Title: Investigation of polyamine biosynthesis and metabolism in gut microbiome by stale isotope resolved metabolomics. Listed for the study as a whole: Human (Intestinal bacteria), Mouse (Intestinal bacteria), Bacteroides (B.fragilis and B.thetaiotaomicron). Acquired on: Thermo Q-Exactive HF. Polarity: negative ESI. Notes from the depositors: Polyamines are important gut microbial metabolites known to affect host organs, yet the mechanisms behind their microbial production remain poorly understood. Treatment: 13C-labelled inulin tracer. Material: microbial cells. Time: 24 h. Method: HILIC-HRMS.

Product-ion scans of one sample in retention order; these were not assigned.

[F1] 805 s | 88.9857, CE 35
| m/z | rel. int. |
|---|---|
| 88.986 | 71 |
| 60.991 | 100 |
| 59.012 | 3 |

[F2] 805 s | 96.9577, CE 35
| m/z | rel. int. |
|---|---|
| 96.958 | 37 |
| 78.957 | 100 |

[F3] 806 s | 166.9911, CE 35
| m/z | rel. int. |
|---|---|
| 166.991 | 5 |
| 68.994 | 100 |

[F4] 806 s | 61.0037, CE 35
| m/z | rel. int. |
|---|---|
| 60.991 | 100 |

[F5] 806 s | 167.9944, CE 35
| m/z | rel. int. |
|---|---|
| 69.997 | 3 |
| 68.994 | 100 |

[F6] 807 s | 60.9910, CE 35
| m/z | rel. int. |
|---|---|
| 60.991 | 100 |

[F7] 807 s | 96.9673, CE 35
| m/z | rel. int. |
|---|---|
| 96.967 | 20 |
| 78.957 | 100 |

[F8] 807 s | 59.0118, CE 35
| m/z | rel. int. |
|---|---|
| 59.012 | 100 |
| 57.974 | 1 |

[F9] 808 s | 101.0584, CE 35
| m/z | rel. int. |
|---|---|
| 101.058 | 100 |
| 60.991 | 3 |
| 57.032 | 1 |
| 56.994 | 7 |

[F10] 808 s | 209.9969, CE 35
| m/z | rel. int. |
|---|---|
| 195.780 | 15 |
| 170.985 | 26 |
| 167.043 | 14 |
| 166.992 | 90 |
| 166.052 | 25 |
| 142.990 | 23 |
| 138.985 | 19 |
| 122.022 | 28 |
| 121.027 | 25 |
| 112.935 | 75 |
| 104.993 | 30 |
| 75.973 | 14 |
| 68.994 | 100 |

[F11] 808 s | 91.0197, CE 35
| m/z | rel. int. |
|---|---|
| 91.020 | 27 |
| 75.988 | 4 |
| 75.960 | 5 |
| 74.989 | 100 |
| 59.965 | 5 |

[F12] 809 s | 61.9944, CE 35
| m/z | rel. int. |
|---|---|
| 61.986 | 50 |
| 60.991 | 100 |

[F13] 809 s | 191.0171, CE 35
| m/z | rel. int. |
|---|---|
| 191.017 | 16 |
| 180.041 | 2 |
| 173.007 | 6 |
| 164.033 | 3 |
| 163.111 | 2 |
| 154.996 | 4 |
| 129.017 | 6 |
| 121.027 | 3 |
| 120.043 | 6 |
| 117.017 | 4 |
| 112.010 | 5 |
| 111.006 | 100 |
| 87.006 | 38 |
| 85.027 | 31 |
| 75.043 | 4 |
| 73.027 | 9 |
| 72.991 | 3 |
| 57.033 | 4 |

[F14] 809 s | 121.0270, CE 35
| m/z | rel. int. |
|---|---|
| 121.027 | 40 |
| 94.036 | 6 |
| 93.032 | 100 |

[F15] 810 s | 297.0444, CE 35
| m/z | rel. int. |
|---|---|
| 297.044 | 100 |
| 282.993 | 8 |
| 282.015 | 5 |
| 281.013 | 25 |
| 265.982 | 10 |
| 264.982 | 51 |
| 223.025 | 6 |
| 150.007 | 6 |
| 149.007 | 91 |
| 128.032 | 4 |
| 92.999 | 3 |
| 74.989 | 3 |

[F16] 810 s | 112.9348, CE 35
| m/z | rel. int. |
|---|---|
| 112.935 | 100 |
| 79.955 | 10 |
| 71.048 | 2 |
| 68.994 | 77 |

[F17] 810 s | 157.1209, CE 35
| m/z | rel. int. |
|---|---|
| 157.121 | 100 |
| 113.058 | 1 |
| 97.063 | 2 |
| 90.969 | 2 |
| 78.957 | 1 |

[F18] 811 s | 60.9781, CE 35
| m/z | rel. int. |
|---|---|
| 60.991 | 100 |

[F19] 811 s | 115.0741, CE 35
| m/z | rel. int. |
|---|---|
| 115.074 | 100 |
| 89.087 | 1 |
| 84.015 | 1 |
| 83.012 | 23 |
| 81.009 | 1 |
| 71.048 | 1 |
| 71.012 | 14 |
| 59.012 | 2 |

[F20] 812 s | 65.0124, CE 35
| m/z | rel. int. |
|---|---|
| 65.012 | 100 |
| 64.005 | 2 |
| 63.991 | 1 |

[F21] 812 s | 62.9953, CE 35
| m/z | rel. int. |
|---|---|
| 62.995 | 10 |
| 61.986 | 100 |

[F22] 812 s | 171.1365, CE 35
| m/z | rel. int. |
|---|---|
| 171.137 | 100 |
| 127.074 | 9 |
| 99.923 | 2 |
| 96.958 | 1 |
| 78.957 | 2 |

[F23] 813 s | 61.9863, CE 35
| m/z | rel. int. |
|---|---|
| 61.986 | 100 |
| 57.310 | 2 |

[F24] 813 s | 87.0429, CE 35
| m/z | rel. int. |
|---|---|
| 87.043 | 100 |
| 75.796 | 2 |
| 58.318 | 1 |

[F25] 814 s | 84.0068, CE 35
| m/z | rel. int. |
|---|---|
| 57.991 | 100 |
| 56.958 | 54 |

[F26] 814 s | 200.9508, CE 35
| m/z | rel. int. |
|---|---|
| 200.951 | 41 |
| 136.989 | 39 |
| 120.994 | 100 |
| 112.935 | 5 |
| 96.958 | 11 |
| 80.963 | 16 |
| 74.989 | 32 |

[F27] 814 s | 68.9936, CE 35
| m/z | rel. int. |
|---|---|
| 68.994 | 100 |
| 68.012 | 1 |

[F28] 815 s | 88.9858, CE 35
| m/z | rel. int. |
|---|---|
| 88.986 | 79 |
| 60.991 | 100 |

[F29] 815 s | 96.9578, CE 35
| m/z | rel. int. |
|---|---|
| 96.958 | 30 |
| 78.957 | 100 |

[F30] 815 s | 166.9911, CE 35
| m/z | rel. int. |
|---|---|
| 166.991 | 5 |
| 68.994 | 100 |
